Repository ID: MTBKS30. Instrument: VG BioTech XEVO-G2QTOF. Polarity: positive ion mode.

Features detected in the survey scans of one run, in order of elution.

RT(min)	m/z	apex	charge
5.04	740.347	5.9e2	-
5.04	549.221	5.8e2	-
5.05	425.300	8.5e2	-
5.05	535.255	5.6e2	-
5.05	533.241	1.0e3	-
5.05	639.384	8.8e2	-
5.05	621.366	1.7e3	-
5.05	209.153	1.6e3	-
5.05	457.206	6.5e2	-
5.05	207.066	7.6e2	-
5.05	454.224	5.6e2	-
5.05	171.101	5.5e2	-
5.06	404.189	9.1e2	-
5.06	435.254	7.7e2	-
5.06	591.271	7.1e2	-
5.06	461.320	5.8e2	-
5.06	439.287	5.4e2	-
5.06	251.180	9.1e2	-
5.06	609.284	1.5e3	-
5.06	424.279	1.1e3	-
5.06	269.190	9.1e2	-
5.06	553.244	5.8e2	-
5.06	594.296	1.7e3	-
5.06	815.304	9.6e2	-
5.06	534.217	7.8e2	-
5.06	442.316	1.3e3	-
5.06	594.326	8.1e2	-
5.07	609.309	1.4e3	-
5.07	255.209	7.0e2	-
5.07	621.371	1.9e3	-
5.07	719.333	6.8e2	-
5.07	609.296	1.7e3	1
5.07	725.373	7.9e2	-
5.07	404.196	5.4e2	-
5.07	534.228	1.4e3	-
5.07	721.348	7.5e2	-
5.08	639.382	8.1e2	1
5.08	567.222	7.4e2	-
5.08	111.021	5.4e2	-
5.08	719.316	8.3e2	1
5.08	443.303	6.1e2	-
5.08	575.275	5.9e2	1
5.08	639.375	1.0e3	-
5.08	567.229	9.0e2	-
5.08	622.372	7.0e2	-
5.08	303.233	6.1e2	-
5.08	725.378	1.5e3	-
5.08	191.143	1.4e3	-
5.08	253.194	8.3e2	-
5.08	249.148	7.0e2	-
5.09	594.315	1.0e3	-
5.09	721.348	6.4e2	-
5.09	209.156	6.1e2	-
5.09	339.107	1.0e3	-
5.09	551.231	8.6e2	-
5.09	158.961	7.2e2	-
5.09	211.168	5.6e2	-
5.09	557.263	5.6e2	-
5.10	575.282	1.4e3	-
5.10	575.289	1.6e3	-
5.10	549.208	8.8e2	-
5.10	754.342	5.6e2	-
5.10	551.222	5.4e2	-
5.10	549.217	8.4e2	-
5.10	609.290	6.8e2	-
5.10	158.959	6.2e2	-
5.10	339.112	8.4e2	-
5.10	460.311	9.5e2	-
5.11	739.364	6.7e2	1
5.11	207.069	6.6e2	-
5.12	442.311	5.8e2	-
5.12	754.329	5.7e2	-
5.12	624.287	8.5e2	-
5.12	689.351	7.0e2	1
5.12	467.242	6.3e2	-
5.12	844.298	5.5e2	-
5.13	594.304	5.9e2	-
5.13	707.366	1.3e3	-
5.13	844.315	5.6e2	-
5.13	207.065	8.9e2	-
5.14	737.325	1.7e3	-
5.14	814.293	1.4e3	-
5.14	889.368	8.4e2	-
5.14	457.294	1.2e3	-
5.14	427.323	7.0e2	-
5.14	175.148	6.1e2	-
5.14	158.961	7.4e2	-
5.14	889.381	7.2e2	-
5.14	595.246	6.3e2	-
5.14	525.363	5.7e2	-
5.14	753.321	5.6e2	-
5.15	608.299	1.1e3	-
5.15	888.391	8.1e2	-
5.15	739.351	6.1e2	-
5.15	421.273	7.8e2	-
5.15	888.365	1.6e3	-
5.15	608.276	6.9e2	-
5.15	365.142	1.4e3	-
5.15	705.350	7.2e2	-
5.15	753.335	6.4e2	-
5.15	315.134	7.2e2	-
5.15	307.264	5.8e2	-
5.15	707.358	5.8e2	-
5.16	405.274	6.4e2	-
5.16	425.306	1.4e3	-
5.16	563.248	7.6e2	-
5.16	254.154	5.6e2	-
5.17	814.305	6.8e2	-
5.17	339.108	1.5e3	1
5.17	301.218	6.8e2	-
5.17	203.178	5.9e2	-
5.17	573.285	8.6e2	-
5.17	577.306	8.1e2	-
5.18	439.291	8.2e2	-
5.18	550.214	7.1e2	-
5.18	576.300	1.7e3	-
5.18	409.277	6.6e2	-
5.18	593.288	5.8e2	-
5.18	443.316	5.4e2	-
5.18	439.280	1.1e3	-
5.18	191.141	5.4e2	-
5.19	439.273	5.4e2	-
5.19	574.268	7.6e2	-
5.19	469.260	7.3e2	-
5.19	437.267	6.8e2	1
5.19	554.261	5.5e2	-
5.19	303.231	5.7e2	-
5.20	689.354	6.1e2	-
5.20	577.297	5.8e2	-
5.20	568.230	8.4e2	-
5.20	574.278	1.1e3	-
5.22	399.146	1.2e3	-
5.22	459.306	6.0e2	-
5.23	123.080	1.8e3	-
5.23	442.265	7.6e2	-
5.23	451.249	6.8e2	-
5.23	578.310	6.7e2	1
5.23	441.288	5.6e2	-
5.23	469.265	8.9e2	-
5.23	1034.523	8.9e2	-
5.23	1192.492	7.9e2	-
5.23	277.631	7.7e2	-
5.23	441.308	7.9e2	-
5.23	576.290	6.7e2	-
5.23	624.284	5.9e2	-
5.24	1217.566	1.3e3	-
5.24	425.205	1.0e3	-
5.24	469.253	6.8e2	-
5.24	753.327	6.1e2	-
5.24	295.643	5.9e2	-
5.24	572.272	1.7e3	-
5.24	609.793	1.4e3	-
5.24	1217.600	5.6e2	-
5.24	1215.049	1.2e3	-
5.24	578.321	9.8e2	-
5.24	404.190	1.8e3	-
5.24	1192.540	8.3e2	-
5.24	1112.560	8.7e2	1
5.24	423.293	6.9e2	-
5.25	277.633	1.3e3	2
5.25	1033.522	1.2e3	1
5.25	1218.578	9.3e2	-
5.25	286.639	7.5e2	-
5.25	1205.057	5.6e2	2
5.25	578.312	9.5e2	-
5.25	1212.514	8.0e2	-
5.25	284.173	5.9e2	-
5.25	425.199	9.2e2	-
5.25	405.191	6.7e2	-
5.25	1205.037	5.6e2	-
5.26	586.250	7.1e2	-
5.26	1033.508	6.2e2	-
5.26	423.284	5.4e2	-
5.26	1218.555	6.3e2	-
5.26	567.229	5.7e2	-
5.26	1214.534	6.2e2	-
5.26	305.247	6.4e2	-
5.26	433.213	5.5e2	-
5.27	1040.485	7.7e2	-
5.27	572.260	6.6e2	-
5.27	415.198	6.8e2	1
5.27	634.295	5.7e2	-
5.27	265.156	6.3e2	-
5.27	453.264	5.7e2	-
5.27	441.291	6.4e2	-
5.28	593.287	9.6e2	-
5.28	441.305	8.7e2	-
5.28	423.290	8.0e2	-
5.28	547.259	7.3e2	-
5.28	634.288	9.0e2	-
5.28	611.304	7.7e2	-
5.29	551.286	1.6e3	1
5.29	111.020	6.8e2	-
5.29	424.208	5.9e2	-
5.29	830.301	5.9e2	-
5.29	441.300	8.1e2	-
5.29	795.357	1.8e3	1
5.29	457.297	6.9e2	-
5.29	721.335	5.9e2	-
5.29	709.308	1.1e3	1
